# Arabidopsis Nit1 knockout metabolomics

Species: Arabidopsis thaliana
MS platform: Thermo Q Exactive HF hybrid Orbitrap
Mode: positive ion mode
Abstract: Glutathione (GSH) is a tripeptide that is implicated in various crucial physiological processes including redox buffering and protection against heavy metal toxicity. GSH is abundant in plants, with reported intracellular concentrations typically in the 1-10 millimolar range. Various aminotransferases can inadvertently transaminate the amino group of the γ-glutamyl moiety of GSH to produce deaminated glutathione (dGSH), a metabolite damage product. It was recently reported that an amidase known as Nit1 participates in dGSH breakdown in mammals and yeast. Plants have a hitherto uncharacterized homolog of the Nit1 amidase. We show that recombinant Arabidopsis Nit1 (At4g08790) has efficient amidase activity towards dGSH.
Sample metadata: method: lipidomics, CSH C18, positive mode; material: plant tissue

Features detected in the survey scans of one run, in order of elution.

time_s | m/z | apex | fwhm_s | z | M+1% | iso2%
264 | 182.6315 | 3.4e5 | 3 | - | - | -
264 | 1003.5779 | 2.8e5 | 3 | - | - | -
264 | 411.7863 | 1.4e6 | 4 | 2 | 69 | -
264 | 759.5035 | 3.8e5 | 2 | - | - | -
264 | 308.2077 | 3.8e5 | 11 | - | - | -
264 | 212.0745 | 3.2e5 | 8 | - | - | -
265 | 935.5717 | 2.7e6 | 3 | 1 | 46 | 22
265 | 949.5873 | 1.3e6 | 2 | 1 | 66 | 24
265 | 799.5250 | 9.5e5 | 4 | 1 | 21 | -
265 | 772.5064 | 5.3e5 | 5 | - | - | -
265 | 790.5366 | 3.3e5 | 3 | - | - | -
265 | 906.6182 | 3.2e5 | 2 | 1 | 53 | -
265 | 802.5366 | 2.9e5 | 2 | - | - | -
265 | 276.1991 | 2.9e5 | 6 | - | - | -
265 | 785.5184 | 2.0e6 | 3 | 1 | 47 | 14
265 | 163.1330 | 1.6e6 | 9 | - | - | -
265 | 911.5719 | 1.2e6 | 3 | 1 | 52 | 20
265 | 878.5758 | 1.1e6 | 3 | 1 | 48 | 19
265 | 601.5198 | 1.1e6 | 3 | 1 | 56 | -
265 | 905.5794 | 1.1e6 | 3 | 1 | 49 | -
265 | 770.4914 | 5.8e5 | 4 | - | - | -
265 | 171.1493 | 4.5e5 | 12 | - | - | -
265 | 861.5497 | 3.8e5 | 3 | - | - | -
265 | 587.5043 | 3.6e5 | 2 | - | - | -
265 | 776.5469 | 3.4e5 | 3 | - | - | -
265 | 728.5243 | 3.2e5 | 3 | - | - | -
265 | 959.5712 | 2.9e5 | 5 | 1 | 73 | -
266 | 156.1133 | 8.1e5 | 12 | - | - | -
266 | 436.3425 | 7.4e5 | 6 | - | - | -
266 | 129.1023 | 3.6e5 | 11 | - | - | -
266 | 214.1090 | 3.3e5 | 5 | - | - | -
266 | 146.0635 | 2.9e5 | 8 | - | - | -
266 | 195.1576 | 2.7e5 | 13 | - | - | -
266 | 324.2173 | 2.6e6 | 6 | 1 | 22 | -
266 | 782.4992 | 1.2e6 | 3 | 1 | 42 | -
266 | 258.0979 | 5.1e5 | 9 | - | - | -
266 | 884.5360 | 2.8e5 | 3 | - | - | -
267 | 301.1413 | 2.8e6 | 5 | 1 | 19 | -
267 | 404.7784 | 2.6e6 | 3 | 2 | 51 | -
267 | 281.1654 | 5.6e5 | 15 | - | - | -
267 | 722.4746 | 4.4e5 | 3 | 1 | 46 | -
267 | 214.1458 | 3.2e5 | 6 | - | - | -
267 | 808.5497 | 1.8e6 | 3 | 1 | 48 | 15
267 | 187.0618 | 7.8e5 | 11 | - | - | -
267 | 413.2667 | 7.5e5 | 4 | 1 | 25 | -
267 | 214.0708 | 3.2e5 | 11 | - | - | -
267 | 804.4775 | 3.1e5 | 3 | 1 | 38 | -
267 | 700.4925 | 2.1e6 | 3 | 1 | 44 | -
267 | 771.5040 | 9.2e5 | 9 | - | - | -
267 | 300.1449 | 8.7e5 | 14 | - | - | -
267 | 366.2642 | 8.6e5 | 11 | 1 | 26 | -
267 | 666.5464 | 6.9e5 | 3 | 1 | 39 | -
267 | 478.3898 | 5.8e5 | 6 | 1 | 43 | -
267 | 770.5782 | 4.7e5 | 2 | 1 | 36 | -
267 | 563.4680 | 3.9e5 | 4 | 1 | 38 | -
267 | 146.0636 | 2.9e5 | 4 | - | - | -
267 | 763.4763 | 2.7e5 | 2 | - | - | -
268 | 767.5086 | 1.2e6 | 2 | 1 | 42 | -
268 | 187.0577 | 5.4e5 | 11 | - | - | -
268 | 188.0550 | 5.0e5 | 10 | - | - | -
268 | 867.5286 | 3.7e5 | 1 | - | - | -
268 | 194.1213 | 3.5e5 | 10 | - | - | -
268 | 393.2912 | 2.8e5 | 8 | - | - | -
268 | 762.5534 | 2.0e6 | 3 | 1 | 56 | -
268 | 236.1678 | 1.7e6 | 14 | - | - | -
268 | 214.0803 | 1.4e6 | 8 | - | - | -
268 | 214.1020 | 1.3e6 | 11 | - | - | -
268 | 216.0950 | 8.4e5 | 15 | - | - | -
268 | 242.1209 | 6.3e5 | 13 | - | - | -
268 | 214.0742 | 5.9e5 | 7 | - | - | -
268 | 228.1051 | 5.3e5 | 12 | - | - | -
268 | 160.0230 | 4.7e5 | 7 | - | - | -
268 | 791.4819 | 4.6e5 | 3 | 1 | 38 | -
268 | 233.1124 | 4.5e5 | 12 | - | - | -
269 | 200.0739 | 6.6e5 | 17 | - | - | -
269 | 214.0322 | 3.1e5 | 10 | - | - | -
269 | 770.5035 | 2.8e6 | 5 | - | - | -
269 | 862.5720 | 1.8e6 | 3 | 1 | 55 | -
269 | 531.4082 | 1.5e6 | 3 | 1 | 32 | -
270 | 726.5063 | 8.6e5 | 5 | 1 | 60 | -
270 | 788.5458 | 8.2e5 | 3 | 1 | 55 | -
270 | 599.5048 | 6.9e5 | 5 | 1 | 44 | -
270 | 601.4255 | 3.7e5 | 5 | - | - | -
270 | 1048.7212 | 3.1e5 | 2 | - | - | -
270 | 881.5226 | 2.8e6 | 2 | 1 | 72 | 25
270 | 906.6164 | 5.1e5 | 3 | 1 | 53 | -
270 | 467.2769 | 4.7e5 | 3 | - | - | -
270 | 785.4694 | 4.1e5 | 4 | - | - | -
270 | 585.4513 | 3.9e5 | 2 | - | - | -
270 | 975.6016 | 2.7e5 | 4 | - | - | -
271 | 191.1325 | 1.9e6 | 2 | - | - | -
271 | 698.5005 | 1.8e6 | 2 | 1 | 47 | -
271 | 143.8732 | 1.7e6 | 3 | - | - | -
271 | 970.6474 | 1.3e6 | 2 | 1 | 63 | -
271 | 791.5546 | 1.3e6 | 3 | - | - | -
271 | 591.4997 | 1.2e6 | 3 | - | - | -
271 | 191.1380 | 1.2e6 | 3 | - | - | -
271 | 786.5051 | 1.2e6 | 4 | 1 | 59 | -
271 | 313.2740 | 1.1e6 | 2 | - | - | -
271 | 834.6232 | 1.0e6 | 3 | 1 | 54 | -
